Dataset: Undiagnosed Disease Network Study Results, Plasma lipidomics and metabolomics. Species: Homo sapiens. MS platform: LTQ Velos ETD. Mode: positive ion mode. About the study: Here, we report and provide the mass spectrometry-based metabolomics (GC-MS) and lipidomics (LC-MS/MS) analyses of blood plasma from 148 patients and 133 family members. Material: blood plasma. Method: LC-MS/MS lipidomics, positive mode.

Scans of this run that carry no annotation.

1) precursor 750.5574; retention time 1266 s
mass=146.9821;height=12,
mass=184.0736;height=100,
mass=185.0771;height=22,
mass=186.0780;height=9,
mass=387.2880;height=4,
mass=551.3303;height=2,
mass=604.5442;height=2,
mass=625.5127;height=2,
mass=626.5173;height=4

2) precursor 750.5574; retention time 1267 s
mass=183.9875;height=100,
mass=185.0322;height=18,
mass=364.2685;height=17,
mass=387.2940;height=6,
mass=390.3002;height=14,
mass=392.3983;height=9,
mass=625.5488;height=84,
mass=626.5458;height=59,
mass=663.5384;height=13,
mass=732.6299;height=10

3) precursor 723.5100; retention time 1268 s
mass=184.0072;height=11,
mass=598.7032;height=49,
mass=599.6328;height=60,
mass=625.6900;height=26,
mass=663.4509;height=77,
mass=664.5818;height=100,
mass=665.5194;height=11,
mass=704.6041;height=14,
mass=705.5372;height=40,
mass=706.4675;height=16

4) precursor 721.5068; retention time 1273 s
mass=184.0736;height=100,
mass=185.0772;height=26,
mass=186.0780;height=16

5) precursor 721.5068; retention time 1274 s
mass=184.0694;height=100,
mass=185.0811;height=29,
mass=186.0923;height=14,
mass=284.2224;height=2,
mass=479.4553;height=2,
mass=480.3775;height=2,
mass=482.4410;height=2,
mass=575.4518;height=3,
mass=597.6533;height=2,
mass=703.3618;height=4

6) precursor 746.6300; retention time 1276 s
mass=184.0618;height=100,
mass=185.0403;height=13,
mass=603.5383;height=6,
mass=604.6172;height=11,
mass=605.5561;height=60,
mass=727.6676;height=3,
mass=728.6517;height=9

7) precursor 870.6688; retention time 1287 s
mass=124.8744;height=4,
mass=184.0734;height=100,
mass=283.9057;height=6,
mass=307.2549;height=5,
mass=361.1787;height=5,
mass=490.3663;height=5,
mass=690.2284;height=4,
mass=809.1898;height=5,
mass=811.5591;height=5

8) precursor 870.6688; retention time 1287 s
mass=490.4433;height=4,
mass=528.6326;height=2,
mass=687.5663;height=2,
mass=810.7331;height=3,
mass=811.7378;height=19,
mass=812.7797;height=100,
mass=853.0464;height=3

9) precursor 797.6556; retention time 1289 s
mass=184.0539;height=94,
mass=185.0349;height=7,
mass=414.3483;height=5,
mass=505.3026;height=4,
mass=657.5870;height=17,
mass=675.6095;height=10,
mass=738.7125;height=5,
mass=755.5466;height=100,
mass=779.7085;height=11,
mass=780.6954;height=8

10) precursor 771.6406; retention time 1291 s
mass=184.0708;height=100,
mass=185.0278;height=2,
mass=710.6429;height=4,
mass=711.6136;height=21,
mass=712.6068;height=5,
mass=753.7106;height=13

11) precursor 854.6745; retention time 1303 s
mass=104.1072;height=8,
mass=184.0735;height=100,
mass=279.1474;height=19,
mass=280.1496;height=10,
mass=283.2635;height=8,
mass=311.2949;height=8,
mass=492.3824;height=19,
mass=635.5287;height=6,
mass=785.5372;height=6,
mass=797.5659;height=5

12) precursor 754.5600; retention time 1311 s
mass=361.3570;height=16,
mass=362.3143;height=27,
mass=363.3133;height=15,
mass=392.3367;height=73,
mass=393.3474;height=100,
mass=394.3315;height=53,
mass=613.6687;height=3,
mass=735.6913;height=14,
mass=736.6966;height=38
